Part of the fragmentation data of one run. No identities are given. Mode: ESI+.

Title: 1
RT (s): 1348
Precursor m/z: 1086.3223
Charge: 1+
#mz, I
281.0853, 13
355.1337, 40
356.0595, 17
371.0818, 7
429.1655, 24
430.1307, 23
445.0679, 6
503.0456, 18
504.0939, 18
577.1190, 7
578.1014, 6
1037.2515, 19
1038.2988, 100
1052.1650, 22

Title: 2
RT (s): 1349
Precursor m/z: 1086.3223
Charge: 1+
#mz, I
281.1386, 14
341.1233, 12
355.0938, 65
371.2004, 13
429.1422, 39
445.1147, 10
503.1099, 49
577.2538, 9
799.2858, 9
1035.3228, 8
1036.5505, 33
1037.3463, 100
1051.4426, 17
1070.0547, 14

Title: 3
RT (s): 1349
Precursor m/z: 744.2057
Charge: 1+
#mz, I
147.0659, 18
149.0450, 62
221.0846, 43
225.0433, 30
239.0951, 14
281.0512, 100
285.0097, 15
299.0620, 73
326.9658, 12
341.0180, 67
344.9766, 21
355.0704, 38
359.0287, 57
415.0368, 52

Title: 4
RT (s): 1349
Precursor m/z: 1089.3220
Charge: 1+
#mz, I
355.1119, 18
356.1597, 12
357.1539, 9
429.2515, 21
430.1204, 21
431.1839, 14
503.1108, 8
504.0861, 12
505.0925, 13
1024.1716, 7
1038.9767, 10
1040.1782, 100
1054.5139, 28
1070.7357, 7

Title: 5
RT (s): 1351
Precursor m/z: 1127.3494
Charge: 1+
#mz, I
498.4036, 12
802.9506, 10
807.8424, 16
833.8238, 14
846.5224, 13
966.2870, 27
1023.7172, 10
1039.1454, 15
1040.2531, 100
1060.2466, 10
1068.1704, 9
1091.7344, 10
1110.0056, 24
1111.1204, 26

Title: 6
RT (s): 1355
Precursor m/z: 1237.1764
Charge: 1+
#mz, I
1027.1829, 6
1100.1622, 8
1101.1639, 25
1114.2921, 6
1115.1847, 14
1117.1792, 4
1131.2446, 10
1188.5630, 13
1189.2701, 82
1203.1368, 30
1204.1770, 8
1205.1606, 49
1221.0480, 100
1221.9868, 5

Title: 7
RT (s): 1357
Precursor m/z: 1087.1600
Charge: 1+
#mz, I
967.0831, 6
1053.9668, 3
1055.1758, 63
1070.3678, 19
1071.1979, 100

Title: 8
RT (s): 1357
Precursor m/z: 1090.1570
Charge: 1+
#mz, I
969.2841, 4
1056.1844, 8
1057.1411, 59
1071.8506, 4
1073.1458, 100
1073.8345, 6

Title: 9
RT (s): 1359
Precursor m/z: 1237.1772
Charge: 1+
#mz, I
803.7258, 10
822.8835, 11
864.8442, 11
927.9279, 16
1064.7319, 26
1100.2704, 42
1114.2393, 27
1188.2778, 100
1201.0559, 23
1202.3734, 32
1203.8015, 43
1204.4135, 53
1207.7448, 20
1220.1960, 57

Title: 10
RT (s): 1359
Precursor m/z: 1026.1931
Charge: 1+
#mz, I
147.0655, 22
149.0450, 84
221.0847, 51
281.0514, 24
299.0610, 18
341.0182, 20
400.9862, 33
460.9518, 32
534.9694, 41
594.9378, 58
654.9031, 35
668.9598, 23
728.9233, 100
742.9752, 25

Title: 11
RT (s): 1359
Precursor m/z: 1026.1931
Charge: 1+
#mz, I
905.1363, 13
993.1413, 100
1008.3420, 4
1009.1837, 21

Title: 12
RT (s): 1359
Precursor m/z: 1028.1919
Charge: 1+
#mz, I
147.0659, 18
149.0450, 72
221.0842, 53
225.0428, 16
460.9507, 17
536.9720, 20
594.9377, 16
595.9376, 20
596.9367, 26
656.9023, 24
728.9232, 19
729.9200, 30
730.9218, 100
744.9755, 23

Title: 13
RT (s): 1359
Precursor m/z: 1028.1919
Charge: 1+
#mz, I
907.0959, 15
994.5801, 25
995.2139, 100
1011.1027, 30

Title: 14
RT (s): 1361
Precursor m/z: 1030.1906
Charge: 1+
#mz, I
909.1689, 11
997.1266, 100
1012.6129, 7
1013.2822, 25

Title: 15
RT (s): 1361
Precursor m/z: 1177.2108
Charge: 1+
#mz, I
967.0731, 8
1040.4912, 7
1041.1497, 30
1055.1914, 9
1128.5210, 8
1129.1954, 41
1142.4399, 16
1143.2538, 100
1144.3199, 4
1145.2035, 12
1160.3853, 14
1161.2172, 40
1161.8832, 4

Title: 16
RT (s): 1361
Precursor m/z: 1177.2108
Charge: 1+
#mz, I
966.0864, 6
1040.2209, 43
1053.3285, 3
1054.2732, 12
1128.1394, 76
1141.6559, 46
1142.2772, 100
1143.3309, 6
1144.3276, 19
1159.4583, 14
1160.2860, 54

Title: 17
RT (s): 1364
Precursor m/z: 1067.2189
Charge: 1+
#mz, I
371.3052, 15
691.6102, 15
719.6750, 13
773.8525, 14
792.2006, 17
810.5414, 20
863.6373, 18
890.9111, 13
905.1393, 24
935.7026, 15
979.1522, 94
1024.0603, 13
1049.3346, 100
1050.4604, 25

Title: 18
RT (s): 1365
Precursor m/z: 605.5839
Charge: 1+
#mz, I
299.2673, 52
346.3589, 44
569.6165, 3
570.6169, 57
588.5380, 100

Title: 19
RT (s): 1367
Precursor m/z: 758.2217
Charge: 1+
#mz, I
147.0659, 16
149.0452, 58
221.0849, 49
225.0434, 29
239.0954, 14
281.0515, 100
285.0100, 11
299.0623, 71
341.0186, 70
344.9771, 17
355.0707, 47
359.0291, 55
415.0375, 59
429.0892, 18

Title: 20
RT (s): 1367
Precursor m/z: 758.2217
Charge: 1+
#mz, I
221.1082, 4
281.0520, 85
299.0210, 16
341.0237, 14
355.0727, 16
415.0275, 7
429.0756, 55
502.4927, 6
503.1176, 100
741.1127, 6

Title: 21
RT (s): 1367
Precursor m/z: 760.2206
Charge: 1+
#mz, I
149.0451, 87
221.0846, 60
225.0434, 37
281.0515, 100
282.0518, 38
283.0489, 46
299.0622, 71
301.0594, 34
341.0183, 59
343.0164, 40
355.0708, 39
359.0289, 43
415.0371, 37
417.0358, 47

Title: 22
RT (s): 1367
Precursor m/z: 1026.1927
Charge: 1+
#mz, I
147.0656, 17
149.0450, 77
221.0849, 51
225.0444, 16
281.0508, 14
400.9848, 20
460.9501, 27
534.9700, 29
594.9377, 46
608.9874, 18
654.9066, 30
668.9555, 15
728.9231, 100
742.9760, 18

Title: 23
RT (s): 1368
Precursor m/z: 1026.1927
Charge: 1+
#mz, I
905.0798, 17
993.1428, 100
1009.1820, 31

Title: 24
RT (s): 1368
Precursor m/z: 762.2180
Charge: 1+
#mz, I
149.0450, 100
151.0417, 32
221.0847, 48
223.0808, 31
281.0515, 65
282.0521, 41
283.0485, 87
299.0621, 51
300.0626, 30
301.0593, 62
343.0160, 61
357.0685, 40
361.0271, 53
417.0354, 52

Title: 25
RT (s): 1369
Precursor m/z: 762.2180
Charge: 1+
#mz, I
281.0576, 54
282.0507, 43
283.0368, 80
284.0178, 22
301.0268, 19
430.1378, 20
431.0995, 56
432.0649, 31
433.1029, 33
504.1287, 24
505.1002, 93
506.1300, 60
507.0933, 100
745.1888, 17

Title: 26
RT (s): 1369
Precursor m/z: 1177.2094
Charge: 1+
#mz, I
792.0890, 6
967.4026, 12
1040.3567, 6
1041.1453, 65
1055.3021, 12
1070.4309, 10
1071.3824, 14
1127.9049, 5
1129.1490, 97
1129.8541, 7
1142.0570, 12
1143.2390, 100
1145.2007, 15
1161.3159, 17

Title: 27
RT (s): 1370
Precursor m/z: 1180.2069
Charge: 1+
#mz, I
792.9929, 47
793.7985, 67
884.5643, 10
885.3862, 7
969.0506, 7
1042.1785, 16
1043.1819, 35
1057.1064, 12
1073.1947, 9
1130.1998, 12
1131.2024, 49
1145.3132, 100
1147.3334, 16
1163.3044, 28

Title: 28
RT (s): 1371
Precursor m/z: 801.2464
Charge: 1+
#mz, I
184.0895, 100
185.1252, 12
782.8261, 14
783.7828, 6

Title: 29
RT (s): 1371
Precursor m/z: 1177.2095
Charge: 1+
#mz, I
951.0418, 5
952.1244, 9
1039.3385, 15
1040.0873, 53
1054.1663, 15
1057.2560, 4
1069.0808, 6
1070.1702, 13
1127.3726, 17
1128.2582, 88
1141.5275, 17
1142.2384, 100
1143.9768, 16
1160.0632, 10

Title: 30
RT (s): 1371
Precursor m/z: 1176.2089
#mz, I
950.9990, 4
965.1304, 6
1039.0732, 27
1053.1388, 12
1069.1740, 6
1127.1545, 53
1141.0359, 100
1143.0320, 11
1158.3323, 4
1159.1240, 11
1176.2241, 3

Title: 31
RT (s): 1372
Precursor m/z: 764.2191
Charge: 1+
#mz, I
146.9823, 17
149.0449, 33
151.0417, 19
221.0848, 17
283.0483, 30
284.0499, 18
285.0452, 16
301.0597, 23
343.0161, 17
344.0155, 16
345.0143, 16
359.0634, 15
419.0331, 19
639.5895, 100

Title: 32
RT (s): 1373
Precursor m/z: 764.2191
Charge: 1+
#mz, I
282.0101, 20
283.0254, 48
284.0039, 27
285.0283, 26
431.0660, 19
432.1028, 21
433.0698, 29
505.0861, 22
506.1230, 34
507.0970, 60
508.1119, 36
509.0668, 33
639.6091, 41
764.2140, 100

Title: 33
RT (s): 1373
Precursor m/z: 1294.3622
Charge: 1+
#mz, I
281.1344, 14
325.0041, 12
355.0039, 41
356.1337, 14
429.1480, 55
430.1121, 30
445.0814, 10
503.0397, 27
504.1176, 13
1235.8966, 10
1244.0208, 10
1258.8186, 18
1259.6238, 36
1260.4319, 100

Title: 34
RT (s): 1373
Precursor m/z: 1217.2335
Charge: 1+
#mz, I
774.7403, 5
789.7592, 5
799.8488, 6
800.9523, 7
806.7855, 4
813.9995, 5
817.3756, 4
819.0344, 100
819.7990, 5
831.8149, 3
910.5294, 36
911.2856, 5
1188.7177, 4
1209.4923, 6

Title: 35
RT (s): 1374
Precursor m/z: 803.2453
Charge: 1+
#mz, I
184.0794, 100
185.0983, 19
186.0893, 9
414.2173, 3
661.6353, 3
679.7347, 4
759.6569, 32
760.6987, 17
784.8510, 16
785.7597, 9

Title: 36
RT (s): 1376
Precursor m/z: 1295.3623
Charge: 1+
#mz, I
343.0175, 20
355.0877, 72
355.9927, 22
357.2440, 33
430.1562, 45
445.0801, 24
503.3269, 27
504.3591, 19
505.2004, 23
821.7930, 20
1174.1250, 28
1261.0399, 59
1261.8151, 84
1262.4271, 100

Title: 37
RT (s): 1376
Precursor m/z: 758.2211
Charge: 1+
#mz, I
147.0658, 18
149.0450, 66
221.0845, 51
225.0431, 33
239.0952, 18
281.0512, 100
285.0096, 13
299.0619, 74
341.0181, 72
344.9765, 17
355.0703, 47
359.0286, 56
415.0369, 61
429.0891, 18

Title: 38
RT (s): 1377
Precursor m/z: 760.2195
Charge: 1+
#mz, I
149.0450, 100
184.0736, 45
221.0844, 59
281.0510, 100
283.0481, 40
299.0620, 80
301.0583, 36
341.0172, 55
343.0155, 49
355.0701, 40
357.0667, 37
359.0288, 48
361.0259, 36
417.0351, 52

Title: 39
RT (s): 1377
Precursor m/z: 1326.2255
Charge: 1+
#mz, I
1086.2770, 7
1100.2489, 13
1114.2991, 7
1187.3589, 19
1188.2942, 44
1201.3135, 8
1202.2384, 32
1203.6877, 14
1204.4994, 14
1219.1987, 8
1220.2980, 37
1276.0997, 100
1291.4280, 12
1292.3413, 48

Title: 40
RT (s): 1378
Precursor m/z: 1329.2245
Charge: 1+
#mz, I
1116.2932, 13
1188.9485, 30
1190.3131, 63
1203.6879, 10
1204.3599, 26
1206.2399, 30
1221.7368, 35
1222.4316, 45
1223.3401, 11
1277.7561, 45
1278.4127, 100
1292.6447, 11
1293.3793, 13
1294.3062, 72

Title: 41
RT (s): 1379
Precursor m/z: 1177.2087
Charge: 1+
#mz, I
806.3909, 12
823.0835, 10
880.6200, 9
885.1288, 11
1042.1656, 62
1056.3065, 13
1072.2848, 24
1129.2262, 18
1130.2744, 69
1142.9957, 14
1144.2554, 72
1146.3333, 18
1161.6210, 41
1162.3883, 100

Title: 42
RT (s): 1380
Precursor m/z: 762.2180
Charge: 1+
#mz, I
146.9818, 15
149.0450, 8
184.0735, 50
185.0760, 4
221.0845, 4
281.0508, 5
283.0488, 9
299.0617, 4
301.0593, 4
343.0181, 4
357.0654, 4
417.0333, 4
598.5911, 5
638.5844, 100

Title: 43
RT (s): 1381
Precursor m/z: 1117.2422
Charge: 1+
#mz, I
262.2370, 9
612.7762, 6
613.6557, 11
631.7373, 15
981.1446, 20
994.2536, 14
995.2265, 73
1009.3051, 9
1011.0184, 100
1069.0665, 41
1083.1367, 14
1084.9598, 10
1100.2336, 7
1101.1212, 46

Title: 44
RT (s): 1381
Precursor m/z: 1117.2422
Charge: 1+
#mz, I
612.6541, 20
630.6403, 39
631.8188, 12
906.0917, 13
980.1000, 18
993.4146, 25
994.2489, 84
1009.1274, 23
1010.2599, 100
1068.2687, 49
1082.3853, 20
1084.2687, 18
1099.0636, 12
1100.3243, 63

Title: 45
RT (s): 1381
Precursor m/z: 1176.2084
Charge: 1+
#mz, I
758.1566, 16
796.8663, 21
988.9437, 14
1040.0946, 45
1054.4673, 21
1069.6614, 14
1070.3569, 17
1128.3311, 90
1129.5212, 11
1135.5330, 22
1142.4860, 60
1144.1339, 35
1159.5107, 73
1160.4688, 100

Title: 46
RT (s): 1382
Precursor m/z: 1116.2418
#mz, I
612.7334, 15
630.6756, 27
905.1360, 11
954.8345, 13
979.0602, 19
993.0811, 100
1008.5327, 17
1009.2009, 93
1066.5162, 7
1067.1647, 35
1081.2391, 15
1082.9733, 20
1097.7889, 8
1099.0924, 61

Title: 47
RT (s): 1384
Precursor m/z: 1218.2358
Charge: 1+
#mz, I
812.6505, 30
813.3375, 29
819.1644, 100
820.1339, 80
821.1661, 25
825.7540, 46
826.7133, 35
911.2905, 46
1020.8350, 24
1115.5979, 45
1129.1859, 25
1159.8036, 24
1175.0277, 33
1186.8975, 25

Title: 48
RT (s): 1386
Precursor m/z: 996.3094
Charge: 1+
#mz, I
267.0858, 12
281.0655, 10
285.0225, 10
325.0552, 9
341.0004, 29
355.0390, 65
358.9732, 7
371.0345, 87
429.1431, 56
445.0806, 100
503.0637, 15
519.1191, 21
834.2095, 8
907.9325, 34

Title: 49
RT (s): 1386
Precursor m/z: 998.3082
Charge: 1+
#mz, I
266.9933, 29
343.1722, 28
355.1092, 76
356.1461, 26
357.1422, 32
371.1303, 100
372.1909, 59
373.1754, 42
429.0731, 57
430.1874, 48
431.1245, 49
445.1982, 82
446.2183, 51
447.1295, 49

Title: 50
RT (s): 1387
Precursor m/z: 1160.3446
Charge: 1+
#mz, I
281.0570, 29
355.0972, 63
365.1351, 39
429.2264, 68
430.2977, 28
504.2836, 28
577.4109, 29
806.6754, 52
815.9477, 35
946.9257, 26
1102.0175, 72
1112.2031, 100
1126.3906, 38
1143.8345, 45

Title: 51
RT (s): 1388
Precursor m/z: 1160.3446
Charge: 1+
#mz, I
355.2681, 19
429.2472, 37
445.3354, 18
520.6783, 20
669.1860, 12
832.9803, 13
1056.5990, 14
1073.2067, 15
1094.5802, 18
1110.0507, 17
1111.3403, 100
1124.6097, 23
1134.9023, 14
1142.9414, 19

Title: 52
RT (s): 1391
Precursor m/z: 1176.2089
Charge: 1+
#mz, I
613.0845, 41
784.3896, 85
836.7189, 38
876.6830, 89
1041.3010, 31
1055.8867, 39
1070.1362, 44
1087.3652, 53
1089.1736, 35
1103.0208, 35
1142.0378, 59
1142.8779, 40
1159.2991, 100
1160.0044, 56

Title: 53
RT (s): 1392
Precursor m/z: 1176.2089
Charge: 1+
#mz, I
545.9997, 55
563.3618, 45
827.0027, 47
830.1220, 100
833.3580, 53
898.7728, 47
1014.0578, 85
1052.9297, 85
1069.2030, 68
1086.9606, 45
1088.0897, 79
1132.1982, 45
1141.0753, 49
1157.9543, 55

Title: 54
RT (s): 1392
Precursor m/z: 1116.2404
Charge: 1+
#mz, I
355.1357, 7
429.1219, 4
891.1168, 5
905.0825, 8
979.1381, 24
993.1050, 20
1008.4462, 7
1009.2474, 28
1066.0988, 5
1067.1295, 65
1081.1371, 100
1083.0978, 29
1098.9877, 76
1099.7106, 5

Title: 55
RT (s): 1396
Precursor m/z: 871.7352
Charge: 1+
#mz, I
631.5590, 4
633.4274, 8
686.6551, 4
687.8961, 14
688.5784, 100
689.6978, 14
787.8503, 5
811.5756, 11
812.7563, 68
813.6824, 60
835.8015, 14
841.9656, 5
852.8386, 10
853.9333, 23

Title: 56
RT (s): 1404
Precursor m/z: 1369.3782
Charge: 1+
#mz, I
281.1166, 8
341.1177, 11
355.1373, 27
429.0561, 34
430.1558, 19
431.1758, 11
503.1199, 11
504.0898, 7
809.7513, 11
835.7595, 9
1097.3031, 10
1333.4404, 17
1335.0879, 100
1335.8698, 7

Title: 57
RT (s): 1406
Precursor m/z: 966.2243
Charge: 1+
#mz, I
147.0659, 16
149.0450, 79
221.0845, 60
225.0435, 23
239.0946, 18
281.0512, 21
299.0623, 13
341.0182, 13
400.9853, 18
460.9519, 32
475.0043, 10
534.9709, 50
594.9376, 52
668.9564, 100

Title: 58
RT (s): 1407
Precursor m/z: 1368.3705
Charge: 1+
#mz, I
281.0799, 14
355.0960, 37
356.0634, 17
429.1238, 33
444.9336, 11
503.0563, 21
504.1381, 8
726.2634, 9
773.1705, 9
810.6974, 8
836.2157, 8
836.8602, 8
1333.3782, 34
1334.4432, 100

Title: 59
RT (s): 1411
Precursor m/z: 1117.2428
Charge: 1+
#mz, I
614.6978, 16
632.6823, 22
893.0400, 14
980.4952, 10
981.1547, 52
994.4562, 9
995.2269, 15
1009.2115, 14
1010.4917, 18
1011.1734, 100
1069.1687, 57
1083.2147, 71
1085.2196, 19
1101.0850, 23

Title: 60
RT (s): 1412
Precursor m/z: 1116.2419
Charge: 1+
#mz, I
835.6629, 9
900.2072, 9
906.1248, 10
980.2433, 36
994.2567, 40
1008.2002, 11
1009.3414, 30
1010.3046, 100
1029.1849, 10
1067.8062, 35
1068.4390, 16
1082.3013, 81
1084.2274, 28
1100.2003, 27

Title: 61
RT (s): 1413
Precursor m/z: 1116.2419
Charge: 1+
#mz, I
905.3121, 7
979.2036, 16
993.2375, 28
1008.4088, 23
1009.2595, 100
1028.2245, 19
1056.7269, 8
1067.1493, 37
1081.2867, 61
1082.3408, 7
1083.3582, 15
1097.6116, 11
1098.7438, 8
1099.3676, 10

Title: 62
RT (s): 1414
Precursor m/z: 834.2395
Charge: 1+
#mz, I
149.0451, 53
221.0847, 68
225.0433, 23
239.0954, 19
281.0514, 56
282.0517, 21
283.0485, 21
285.0099, 27
299.0621, 40
341.0179, 23
355.0706, 100
356.0712, 51
357.0683, 68
359.0288, 20

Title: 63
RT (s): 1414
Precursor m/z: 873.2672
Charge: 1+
#mz, I
689.7517, 7
690.7245, 14
710.6768, 18
753.8287, 8
785.7245, 6
813.1712, 21
813.8879, 100
814.6865, 30
821.4412, 8
827.2010, 6
843.7564, 20
854.8776, 17
855.6797, 32
856.8421, 8

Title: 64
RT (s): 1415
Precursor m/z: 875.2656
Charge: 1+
#mz, I
311.2789, 5
355.0766, 4
550.4123, 3
575.6071, 4
578.0976, 4
639.4440, 7
673.4145, 3
692.7797, 9
709.7598, 5
815.5961, 100
816.6852, 51
835.8389, 6
845.3193, 15
856.6732, 4

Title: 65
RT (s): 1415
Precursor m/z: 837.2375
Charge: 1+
#mz, I
146.9821, 15
149.0451, 16
221.0848, 13
223.0812, 12
283.0487, 14
355.0701, 13
356.0709, 17
357.0686, 28
358.0684, 23
652.5987, 14
653.6046, 100
654.6165, 34
777.5964, 38
778.6060, 20

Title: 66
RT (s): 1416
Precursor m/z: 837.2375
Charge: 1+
#mz, I
281.0613, 9
283.0722, 14
355.1208, 27
356.1213, 39
357.1089, 63
358.0757, 52
359.0768, 28
360.0825, 12
506.1359, 13
508.1404, 8
776.8975, 10
777.7154, 93
778.7020, 100
820.1745, 13

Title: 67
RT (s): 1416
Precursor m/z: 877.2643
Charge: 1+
#mz, I
184.0990, 75
577.5554, 97
618.7179, 31
637.4870, 100
694.3743, 42
731.5806, 26
788.9955, 91
790.1769, 58
795.5406, 45
816.6659, 28
817.6415, 84
818.5895, 85
848.1008, 56
858.8975, 29

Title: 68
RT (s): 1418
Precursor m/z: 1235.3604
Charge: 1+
#mz, I
355.1329, 23
356.1537, 14
429.1423, 30
430.2188, 20
503.0765, 18
505.2366, 12
789.2122, 16
828.7335, 30
829.5887, 12
926.9407, 13
1185.8181, 30
1187.1960, 100
1200.7474, 20
1201.5200, 34

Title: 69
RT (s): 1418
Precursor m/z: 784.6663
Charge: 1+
#mz, I
124.9993, 4
184.0735, 100
185.0771, 7
264.2688, 18
363.2903, 6
364.2938, 11
365.2958, 6

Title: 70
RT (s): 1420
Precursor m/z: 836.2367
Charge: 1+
#mz, I
149.0450, 47
221.0849, 51
223.0809, 26
281.0508, 34
283.0472, 44
299.0621, 29
301.0597, 29
355.0699, 55
356.0711, 51
357.0677, 100
358.0686, 37
359.0620, 27
417.0352, 28
652.6013, 48

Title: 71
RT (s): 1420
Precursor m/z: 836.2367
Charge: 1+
#mz, I
281.1863, 15
282.9816, 17
355.0841, 51
356.1087, 45
357.0604, 100
358.0883, 31
359.1110, 29
431.1019, 11
505.1093, 15
506.1760, 8
507.2019, 12
776.6799, 45
777.8018, 28
819.3142, 14

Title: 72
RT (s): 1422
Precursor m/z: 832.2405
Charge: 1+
#mz, I
149.0449, 29
221.0845, 45
225.0430, 16
239.0950, 15
266.9991, 9
281.0512, 44
285.0096, 21
299.0618, 34
341.0180, 24
344.9772, 8
355.0702, 100
359.0284, 20
400.9848, 13
415.0366, 22

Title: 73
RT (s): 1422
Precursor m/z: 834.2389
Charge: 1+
#mz, I
147.0658, 19
149.0447, 50
221.0842, 55
239.0951, 22
281.0513, 49
282.0507, 23
283.0486, 19
285.0097, 24
299.0622, 44
341.0185, 20
355.0699, 100
356.0714, 45
357.0675, 62
359.0304, 19

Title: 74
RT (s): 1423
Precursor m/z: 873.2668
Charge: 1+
#mz, I
383.2885, 24
499.4354, 27
617.5631, 28
689.6910, 16
756.7108, 25
783.8777, 16
784.8638, 18
812.8320, 29
813.7917, 100
814.8151, 55
834.8458, 37
843.7117, 17
854.4546, 43
856.7980, 97

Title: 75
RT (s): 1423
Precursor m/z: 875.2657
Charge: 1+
#mz, I
370.3984, 5
542.4758, 3
553.3658, 11
691.5732, 5
697.1267, 3
705.4775, 4
734.5519, 11
745.2847, 6
759.4138, 4
774.9872, 9
815.6019, 100
816.6893, 51
818.0457, 4
860.9135, 8

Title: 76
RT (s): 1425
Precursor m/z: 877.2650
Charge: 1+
#mz, I
184.0648, 100
185.0894, 6
527.4290, 4
566.5773, 3
577.6395, 5
789.0543, 4
817.0002, 5
817.7897, 22
818.6708, 8
858.6555, 4
859.9127, 7

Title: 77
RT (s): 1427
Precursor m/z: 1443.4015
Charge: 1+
#mz, I
341.1308, 7
355.0740, 27
356.0996, 16
357.1583, 10
371.1475, 7
429.0608, 39
430.0987, 22
431.1500, 9
503.1457, 22
504.2862, 9
823.7642, 10
1406.9926, 6
1408.2341, 49
1409.2891, 100

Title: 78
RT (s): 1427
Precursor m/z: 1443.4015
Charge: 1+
#mz, I
341.0732, 22
355.0123, 38
356.1486, 9
429.1299, 35
430.0173, 12
445.1199, 6
503.1168, 36
504.0304, 12
823.7943, 5
1354.9128, 14
1391.6978, 7
1406.1182, 16
1407.3505, 40
1408.3663, 100

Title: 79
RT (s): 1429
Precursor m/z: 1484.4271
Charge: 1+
#mz, I
565.7462, 100
682.3151, 30
1319.3680, 28
1425.8938, 24
1453.1680, 11
1467.2224, 36
1469.3077, 30

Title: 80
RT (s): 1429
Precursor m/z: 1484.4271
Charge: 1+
#mz, I
1071.4374, 68
1394.1101, 32
1395.9443, 100
1451.1686, 50
1466.3639, 38
1467.2532, 17

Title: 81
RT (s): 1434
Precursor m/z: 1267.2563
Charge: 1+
#mz, I
566.1083, 21
823.8214, 23
959.0234, 18
1034.8566, 19
1145.3434, 27
1159.3384, 21
1161.1486, 34
1179.9846, 39
1207.7189, 33
1217.2089, 100
1219.3188, 19
1232.6118, 41
1233.2808, 39
1250.2261, 26

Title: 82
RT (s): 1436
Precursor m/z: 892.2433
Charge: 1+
#mz, I
149.0450, 42
221.0846, 64
225.0432, 34
239.0951, 21
266.9993, 14
281.0513, 53
285.0097, 29
299.0619, 37
341.0182, 82
355.0704, 100
359.0287, 68
400.9847, 17
415.0370, 21
429.0887, 33

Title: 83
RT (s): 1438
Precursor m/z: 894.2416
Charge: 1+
#mz, I
149.0450, 60
221.0845, 93
225.0431, 45
239.0948, 31
281.0513, 56
299.0619, 43
341.0180, 78
342.0169, 33
343.0165, 43
355.0702, 100
356.0716, 47
357.0679, 57
359.0286, 67
361.0266, 43

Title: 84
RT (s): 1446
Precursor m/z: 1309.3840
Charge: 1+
#mz, I
355.1281, 100
357.0575, 22
429.0925, 64
430.0796, 21
431.0681, 27
505.1468, 20
955.1183, 24
1222.0416, 35
1245.3295, 28
1249.8125, 39
1259.3958, 21
1260.7272, 79
1261.4340, 61
1275.0499, 19

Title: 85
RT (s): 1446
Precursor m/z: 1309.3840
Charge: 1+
#mz, I
267.0860, 23
355.1167, 34
429.2364, 79
503.2139, 35
504.4149, 22
837.6996, 23
997.0341, 20
998.5623, 21
1221.0234, 75
1230.4072, 21
1258.9180, 41
1259.8219, 100
1260.5829, 50
1274.4419, 35

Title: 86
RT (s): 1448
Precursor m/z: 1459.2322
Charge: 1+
#mz, I
1234.1814, 7
1248.2314, 16
1262.1449, 6
1321.4344, 9
1322.1825, 37
1335.3330, 25
1336.1874, 100
1350.8516, 10
1352.1582, 57
1409.4863, 8
1410.2343, 38
1424.2087, 65
1426.0328, 18
1442.2444, 17

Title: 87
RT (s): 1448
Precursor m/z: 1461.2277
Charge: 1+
#mz, I
868.6193, 31
1160.0453, 32
1236.3555, 53
1262.7781, 38
1263.4784, 30
1324.0425, 65
1338.1158, 48
1354.0649, 100
1391.9767, 79
1401.8801, 46
1412.0897, 98
1412.7455, 31
1425.9559, 77
1428.2379, 30

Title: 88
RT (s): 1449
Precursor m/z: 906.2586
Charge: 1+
#mz, I
149.0450, 43
221.0847, 70
225.0432, 37
239.0951, 22
266.9994, 13
281.0513, 50
285.0098, 27
299.0620, 37
341.0182, 78
355.0705, 100
359.0287, 61
400.9851, 20
415.0372, 19
429.0888, 33

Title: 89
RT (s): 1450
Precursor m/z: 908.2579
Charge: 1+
#mz, I
149.0449, 70
221.0844, 95
225.0430, 48
281.0512, 58
285.0094, 33
299.0618, 43
341.0178, 81
342.0182, 37
343.0161, 42
355.0703, 100
356.0710, 51
357.0680, 50
359.0287, 60
361.0265, 33

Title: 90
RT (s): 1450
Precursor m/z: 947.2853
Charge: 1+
#mz, I
548.5498, 74
598.1157, 36
757.5623, 43
774.7257, 35
837.9885, 61
850.2615, 39
883.8801, 47
885.0480, 42
886.6418, 58
887.6443, 45
888.6919, 48
911.6949, 64
928.8871, 100
929.6805, 39

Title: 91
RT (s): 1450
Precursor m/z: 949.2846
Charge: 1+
#mz, I
429.2446, 90
517.9828, 66
643.5255, 34
679.4768, 34
692.6258, 47
826.8815, 49
837.7832, 42
863.8240, 62
864.8338, 34
886.1265, 36
889.8143, 82
931.0775, 34
931.8806, 62
933.0023, 100

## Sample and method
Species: Homo sapiens
Mass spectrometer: LTQ Velos ETD
Study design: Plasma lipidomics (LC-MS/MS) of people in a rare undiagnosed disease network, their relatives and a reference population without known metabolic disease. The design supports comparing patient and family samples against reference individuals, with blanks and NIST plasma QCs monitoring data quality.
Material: blood plasma
Method: LC-MS/MS lipidomics positive mode
Clinical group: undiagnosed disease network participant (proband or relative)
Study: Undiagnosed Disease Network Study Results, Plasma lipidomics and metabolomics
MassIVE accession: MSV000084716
